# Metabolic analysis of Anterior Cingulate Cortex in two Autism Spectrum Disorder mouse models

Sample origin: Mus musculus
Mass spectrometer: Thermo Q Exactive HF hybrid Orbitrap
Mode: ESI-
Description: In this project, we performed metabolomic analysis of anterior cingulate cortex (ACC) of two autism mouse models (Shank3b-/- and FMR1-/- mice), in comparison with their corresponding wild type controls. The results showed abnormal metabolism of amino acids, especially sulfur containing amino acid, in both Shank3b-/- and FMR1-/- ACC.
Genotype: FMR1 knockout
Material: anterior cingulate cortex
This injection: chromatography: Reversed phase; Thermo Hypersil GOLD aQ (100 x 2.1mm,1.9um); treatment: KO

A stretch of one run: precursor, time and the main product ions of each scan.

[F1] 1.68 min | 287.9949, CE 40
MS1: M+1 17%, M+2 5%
# Abundant (> 30 %)
59.014, 111.020
# Less abundant (10–30 %)
116.929
# Low abundance (≤ 10 %)
155.896

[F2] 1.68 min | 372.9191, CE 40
# Abundant (> 30 %)
59.014
# Less abundant (10–30 %)
96.988, 199.848, 223.279, 236.974, 302.298

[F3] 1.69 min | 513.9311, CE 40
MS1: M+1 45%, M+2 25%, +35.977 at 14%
# Abundant (> 30 %)
59.014, 119.964, 166.185, 302.299

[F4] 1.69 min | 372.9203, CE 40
# Abundant (> 30 %)
59.014
# Less abundant (10–30 %)
50.687, 55.114, 57.559, 61.236, 122.144, 176.142

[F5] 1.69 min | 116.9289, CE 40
# Abundant (> 30 %)
99.926, 116.929
# Low abundance (≤ 10 %)
100.926

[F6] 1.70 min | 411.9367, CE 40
# Abundant (> 30 %)
59.014, 235.974
# Less abundant (10–30 %)
234.976, 295.098, 302.290, 338.817, 359.796, 375.078, 382.910

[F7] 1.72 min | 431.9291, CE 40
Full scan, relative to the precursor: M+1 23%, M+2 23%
# Abundant (> 30 %)
54.039, 59.014, 62.921, 96.920, 99.026, 194.195, 235.973, 253.718, 302.295

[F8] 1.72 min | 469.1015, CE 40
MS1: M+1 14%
# Abundant (> 30 %)
59.014, 251.092, 302.300, 469.098

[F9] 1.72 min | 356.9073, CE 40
# Abundant (> 30 %)
52.944, 52.973, 59.014, 80.966, 101.136, 156.132, 177.970

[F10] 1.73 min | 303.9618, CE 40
# Abundant (> 30 %)
59.014, 80.008, 177.970, 179.827, 205.902

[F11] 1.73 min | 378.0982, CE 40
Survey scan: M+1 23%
# Abundant (> 30 %)
57.585, 78.366, 139.019, 203.491

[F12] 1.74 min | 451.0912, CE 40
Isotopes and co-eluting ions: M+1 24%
# Abundant (> 30 %)
112.989, 145.014, 302.301, 451.092
# Less abundant (10–30 %)
163.796

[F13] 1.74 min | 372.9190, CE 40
# Abundant (> 30 %)
59.014
# Less abundant (10–30 %)
82.043, 174.935, 302.285

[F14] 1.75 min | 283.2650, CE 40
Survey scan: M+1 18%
# Abundant (> 30 %)
283.265
# Low abundance (≤ 10 %)
151.027

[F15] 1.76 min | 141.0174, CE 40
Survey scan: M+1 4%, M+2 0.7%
# Abundant (> 30 %)
59.014
# Low abundance (≤ 10 %)
76.109

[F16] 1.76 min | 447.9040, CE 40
# Abundant (> 30 %)
137.525, 140.868, 179.604, 202.966, 224.692, 230.899, 360.555

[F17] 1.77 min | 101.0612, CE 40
# Abundant (> 30 %)
101.061
# Low abundance (≤ 10 %)
60.041

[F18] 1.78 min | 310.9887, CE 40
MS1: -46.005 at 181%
# Abundant (> 30 %)
54.990, 62.890, 210.034, 222.113, 282.995

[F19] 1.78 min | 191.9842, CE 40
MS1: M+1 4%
# Abundant (> 30 %)
59.014
# Low abundance (≤ 10 %)
107.926

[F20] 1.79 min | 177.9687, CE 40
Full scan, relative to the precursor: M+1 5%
# Abundant (> 30 %)
59.014
# Low abundance (≤ 10 %)
90.924

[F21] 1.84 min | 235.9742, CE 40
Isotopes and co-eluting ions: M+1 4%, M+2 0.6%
# Abundant (> 30 %)
59.014
# Low abundance (≤ 10 %)
191.984, 235.975

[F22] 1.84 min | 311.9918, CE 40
# Abundant (> 30 %)
92.026, 135.032, 237.954, 251.972

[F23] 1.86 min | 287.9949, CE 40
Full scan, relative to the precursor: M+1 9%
# Abundant (> 30 %)
59.014
# Low abundance (≤ 10 %)
57.691, 59.862, 115.539

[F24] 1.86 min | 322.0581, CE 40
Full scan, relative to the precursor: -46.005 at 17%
# Abundant (> 30 %)
67.370, 80.967, 278.906

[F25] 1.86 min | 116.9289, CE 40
# Abundant (> 30 %)
99.926, 116.929
# Low abundance (≤ 10 %)
100.926

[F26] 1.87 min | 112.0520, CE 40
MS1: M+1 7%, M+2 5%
# Abundant (> 30 %)
112.052
# Low abundance (≤ 10 %)
90.671

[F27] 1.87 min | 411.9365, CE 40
# Abundant (> 30 %)
59.014, 234.976, 235.975
# Less abundant (10–30 %)
88.032, 101.061, 147.163, 172.954, 246.191, 302.301, 407.484

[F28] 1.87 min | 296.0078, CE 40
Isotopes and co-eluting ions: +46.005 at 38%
# Abundant (> 30 %)
110.956, 115.929, 119.051, 250.003

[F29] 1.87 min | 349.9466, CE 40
# Abundant (> 30 %)
60.516, 66.275, 129.357, 207.981, 265.900

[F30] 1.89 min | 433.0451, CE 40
# Abundant (> 30 %)
114.168, 135.031, 287.624, 373.022

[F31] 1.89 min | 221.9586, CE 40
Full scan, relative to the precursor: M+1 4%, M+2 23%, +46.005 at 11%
# Abundant (> 30 %)
59.014, 177.968
# Low abundance (≤ 10 %)
80.964, 183.872

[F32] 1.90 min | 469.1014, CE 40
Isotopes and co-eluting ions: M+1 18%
# Abundant (> 30 %)
112.988, 173.010, 203.204, 259.707, 302.292, 391.935, 434.803, 442.784, 469.099

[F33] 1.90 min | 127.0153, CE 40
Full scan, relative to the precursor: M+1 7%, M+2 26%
# Abundant (> 30 %)
66.154, 127.014

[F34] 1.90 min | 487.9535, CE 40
# Abundant (> 30 %)
74.238, 86.621, 100.454, 100.666, 113.683, 142.831, 191.512, 288.403, 293.458, 365.443

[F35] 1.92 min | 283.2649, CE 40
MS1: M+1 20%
# Abundant (> 30 %)
283.265
# Low abundance (≤ 10 %)
151.026

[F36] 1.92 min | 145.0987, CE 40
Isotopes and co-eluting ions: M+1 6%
# Abundant (> 30 %)
145.099
# Less abundant (10–30 %)
52.892

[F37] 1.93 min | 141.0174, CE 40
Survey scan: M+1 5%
# Abundant (> 30 %)
59.014
# Low abundance (≤ 10 %)
52.508, 53.354, 53.619, 55.584, 66.280, 77.706, 99.701, 127.727

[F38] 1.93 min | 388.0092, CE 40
# Abundant (> 30 %)
80.076, 93.717, 114.169, 120.674, 281.546, 375.921

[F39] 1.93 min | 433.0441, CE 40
# Abundant (> 30 %)
127.141, 135.032, 139.018, 202.971, 309.857, 373.025

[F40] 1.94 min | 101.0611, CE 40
# Abundant (> 30 %)
99.926, 100.926, 101.061
# Less abundant (10–30 %)
100.934

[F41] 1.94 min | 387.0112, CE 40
# Abundant (> 30 %)
65.008, 110.971, 113.952, 172.806, 209.166, 281.865, 302.285, 319.057

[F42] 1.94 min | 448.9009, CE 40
# Abundant (> 30 %)
73.021, 101.137, 151.027, 302.281, 345.795

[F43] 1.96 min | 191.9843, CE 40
# Abundant (> 30 %)
59.014
# Low abundance (≤ 10 %)
107.927

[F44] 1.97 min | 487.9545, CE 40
# Abundant (> 30 %)
122.108, 188.186, 251.972, 415.141, 447.352

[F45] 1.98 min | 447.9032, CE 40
# Abundant (> 30 %)
68.790, 69.465, 71.369, 83.645, 90.214, 91.932, 151.026, 227.531

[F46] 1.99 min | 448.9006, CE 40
# Abundant (> 30 %)
108.929, 151.027, 253.002, 292.993, 302.291, 423.788

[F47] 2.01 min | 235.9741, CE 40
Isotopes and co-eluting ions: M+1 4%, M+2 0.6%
# Abundant (> 30 %)
59.014
# Low abundance (≤ 10 %)
191.985, 235.976

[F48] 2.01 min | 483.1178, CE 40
# Abundant (> 30 %)
140.058, 145.014, 154.182, 194.198, 249.937, 282.243, 451.453, 451.700, 480.906

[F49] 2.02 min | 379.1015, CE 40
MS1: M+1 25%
# Abundant (> 30 %)
88.004, 141.710, 149.149

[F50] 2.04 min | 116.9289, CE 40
# Abundant (> 30 %)
99.926, 116.929
# Low abundance (≤ 10 %)
100.926

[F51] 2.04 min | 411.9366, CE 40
# Abundant (> 30 %)
59.014, 234.977, 235.973
# Less abundant (10–30 %)
75.969, 86.901, 227.036

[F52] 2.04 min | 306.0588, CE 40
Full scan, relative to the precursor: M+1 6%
# Abundant (> 30 %)
52.139, 81.109, 248.755, 302.278

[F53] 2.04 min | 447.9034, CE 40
# Abundant (> 30 %)
75.089, 80.970, 388.968, 442.021

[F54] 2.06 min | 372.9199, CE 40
# Abundant (> 30 %)
59.014
# Less abundant (10–30 %)
65.797, 75.130, 98.965, 124.626, 125.563, 174.935

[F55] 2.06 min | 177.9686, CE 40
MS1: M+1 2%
# Abundant (> 30 %)
59.014

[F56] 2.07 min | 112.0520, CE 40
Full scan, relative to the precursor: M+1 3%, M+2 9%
# Abundant (> 30 %)
112.052
# Low abundance (≤ 10 %)
58.421

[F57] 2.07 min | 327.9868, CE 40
# Abundant (> 30 %)
151.027
# Less abundant (10–30 %)
108.021, 327.988
# Low abundance (≤ 10 %)
234.955, 267.965

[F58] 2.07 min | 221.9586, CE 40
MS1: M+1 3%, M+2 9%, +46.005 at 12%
# Abundant (> 30 %)
59.014, 177.969
# Low abundance (≤ 10 %)
52.930, 157.968

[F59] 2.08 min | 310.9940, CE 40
# Abundant (> 30 %)
78.924, 121.135, 135.032, 181.155, 191.180, 206.982, 250.973, 274.338, 302.289

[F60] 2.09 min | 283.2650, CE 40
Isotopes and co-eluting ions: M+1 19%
# Abundant (> 30 %)
283.265
# Low abundance (≤ 10 %)
70.815

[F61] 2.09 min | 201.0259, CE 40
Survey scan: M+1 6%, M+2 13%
# Abundant (> 30 %)
59.014
# Less abundant (10–30 %)
99.926, 201.026
# Low abundance (≤ 10 %)
157.036, 158.894

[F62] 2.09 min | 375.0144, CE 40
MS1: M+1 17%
# Abundant (> 30 %)
51.446, 52.458, 54.130, 59.014, 66.584, 232.793, 367.816

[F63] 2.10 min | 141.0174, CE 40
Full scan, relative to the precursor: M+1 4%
# Abundant (> 30 %)
59.014
# Less abundant (10–30 %)
59.481, 80.018, 109.165
# Low abundance (≤ 10 %)
123.256

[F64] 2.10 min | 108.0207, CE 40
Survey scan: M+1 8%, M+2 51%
# Abundant (> 30 %)
80.970, 90.924, 108.021
# Less abundant (10–30 %)
65.039

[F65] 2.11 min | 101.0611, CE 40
# Abundant (> 30 %)
99.926, 100.926, 101.061
# Less abundant (10–30 %)
100.934

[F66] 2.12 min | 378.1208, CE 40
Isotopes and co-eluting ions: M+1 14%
# Abundant (> 30 %)
101.135, 130.088, 207.036, 302.298, 336.110

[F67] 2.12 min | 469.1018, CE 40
# Abundant (> 30 %)
58.099, 155.279, 308.725, 327.945

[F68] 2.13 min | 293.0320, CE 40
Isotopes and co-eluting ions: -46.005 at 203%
# Abundant (> 30 %)
91.932, 131.084, 168.909, 265.039

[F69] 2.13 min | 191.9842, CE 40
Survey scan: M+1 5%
# Abundant (> 30 %)
59.014
# Low abundance (≤ 10 %)
107.927

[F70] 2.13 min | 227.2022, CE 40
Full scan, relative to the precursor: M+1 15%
# Abundant (> 30 %)
227.202
# Low abundance (≤ 10 %)
130.088

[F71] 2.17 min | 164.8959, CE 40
# Abundant (> 30 %)
164.896
# Less abundant (10–30 %)
118.925
# Low abundance (≤ 10 %)
53.343, 58.486, 69.800

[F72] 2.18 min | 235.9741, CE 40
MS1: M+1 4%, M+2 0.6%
# Abundant (> 30 %)
59.014
# Low abundance (≤ 10 %)
191.984, 235.974

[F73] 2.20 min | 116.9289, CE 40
# Abundant (> 30 %)
99.926, 116.929
# Low abundance (≤ 10 %)
100.926

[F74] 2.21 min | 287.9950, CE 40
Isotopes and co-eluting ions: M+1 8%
# Abundant (> 30 %)
59.014
# Low abundance (≤ 10 %)
66.919, 147.885

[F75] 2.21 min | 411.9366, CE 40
# Abundant (> 30 %)
59.014, 235.975
# Less abundant (10–30 %)
208.067, 234.976
# Low abundance (≤ 10 %)
56.898, 86.943

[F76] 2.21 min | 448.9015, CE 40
# Abundant (> 30 %)
58.028, 66.976, 98.120, 302.277, 346.867

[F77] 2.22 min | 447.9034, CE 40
# Abundant (> 30 %)
119.919, 141.020, 162.150, 302.303

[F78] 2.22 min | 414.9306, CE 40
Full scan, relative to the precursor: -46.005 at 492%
# Abundant (> 30 %)
50.310, 59.014, 91.386, 101.146, 102.168, 105.343, 149.284, 158.305, 170.694, 241.561

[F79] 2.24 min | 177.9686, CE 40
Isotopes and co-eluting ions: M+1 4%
# Abundant (> 30 %)
59.014

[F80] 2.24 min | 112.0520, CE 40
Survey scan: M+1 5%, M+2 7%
# Abundant (> 30 %)
112.052
# Low abundance (≤ 10 %)
66.021, 72.125, 106.843

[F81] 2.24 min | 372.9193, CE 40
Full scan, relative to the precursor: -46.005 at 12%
# Abundant (> 30 %)
59.014
# Less abundant (10–30 %)
62.797, 97.066, 298.920

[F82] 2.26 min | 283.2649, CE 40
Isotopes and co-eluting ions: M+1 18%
# Abundant (> 30 %)
283.265
# Low abundance (≤ 10 %)
130.088

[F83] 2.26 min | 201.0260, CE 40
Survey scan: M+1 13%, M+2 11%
# Abundant (> 30 %)
59.014
# Less abundant (10–30 %)
99.926, 201.026
# Low abundance (≤ 10 %)
157.036, 158.894, 159.895

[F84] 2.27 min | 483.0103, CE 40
# Abundant (> 30 %)
55.989, 59.014, 63.995, 172.960, 178.929, 182.893, 265.036, 442.661

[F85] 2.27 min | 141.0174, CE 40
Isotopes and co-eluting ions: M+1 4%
# Abundant (> 30 %)
59.014
# Less abundant (10–30 %)
50.723, 55.434, 63.574

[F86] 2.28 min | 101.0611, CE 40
# Abundant (> 30 %)
101.061
# Low abundance (≤ 10 %)
57.035

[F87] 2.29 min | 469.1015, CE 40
# Abundant (> 30 %)
50.194, 50.745, 78.407, 88.804, 101.144, 118.907, 148.863, 178.249, 302.282

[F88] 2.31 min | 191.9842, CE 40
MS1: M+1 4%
# Abundant (> 30 %)
59.014
# Low abundance (≤ 10 %)
107.927

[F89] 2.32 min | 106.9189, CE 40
# Abundant (> 30 %)
89.926, 106.919
# Less abundant (10–30 %)
60.003, 78.318, 83.398, 91.408

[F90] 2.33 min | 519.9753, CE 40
# Abundant (> 30 %)
67.493, 84.475, 97.247, 106.883, 132.380, 177.655, 229.893, 266.155

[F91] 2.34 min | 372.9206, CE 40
# Abundant (> 30 %)
59.014
# Less abundant (10–30 %)
236.974, 243.789, 323.753

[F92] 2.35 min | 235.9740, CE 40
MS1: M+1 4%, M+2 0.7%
# Abundant (> 30 %)
59.014
# Low abundance (≤ 10 %)
191.984, 235.974

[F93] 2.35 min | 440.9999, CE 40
# Abundant (> 30 %)
57.315, 101.143, 139.572, 302.291

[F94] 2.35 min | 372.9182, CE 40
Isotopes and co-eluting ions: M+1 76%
# Abundant (> 30 %)
59.014
# Less abundant (10–30 %)
129.910, 236.972, 344.342

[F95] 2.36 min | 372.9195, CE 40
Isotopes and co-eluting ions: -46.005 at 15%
# Abundant (> 30 %)
59.014, 115.921, 193.964
# Less abundant (10–30 %)
138.010, 174.934, 236.974, 301.080, 365.178

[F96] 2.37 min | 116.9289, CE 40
# Abundant (> 30 %)
99.926, 116.929
# Low abundance (≤ 10 %)
100.926

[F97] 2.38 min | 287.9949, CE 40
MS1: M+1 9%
# Abundant (> 30 %)
59.014
# Less abundant (10–30 %)
130.087
# Low abundance (≤ 10 %)
84.944, 227.974

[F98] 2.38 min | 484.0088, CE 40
# Abundant (> 30 %)
55.720, 62.514, 88.301, 89.959, 93.523, 102.165, 190.517, 253.001, 261.436, 422.216

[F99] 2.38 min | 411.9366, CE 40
# Abundant (> 30 %)
59.014, 235.974
# Less abundant (10–30 %)
84.971, 89.019, 135.992, 150.083, 234.976, 262.134, 302.303

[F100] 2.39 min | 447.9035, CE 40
# Abundant (> 30 %)
50.032, 51.399, 57.109, 98.794, 345.871
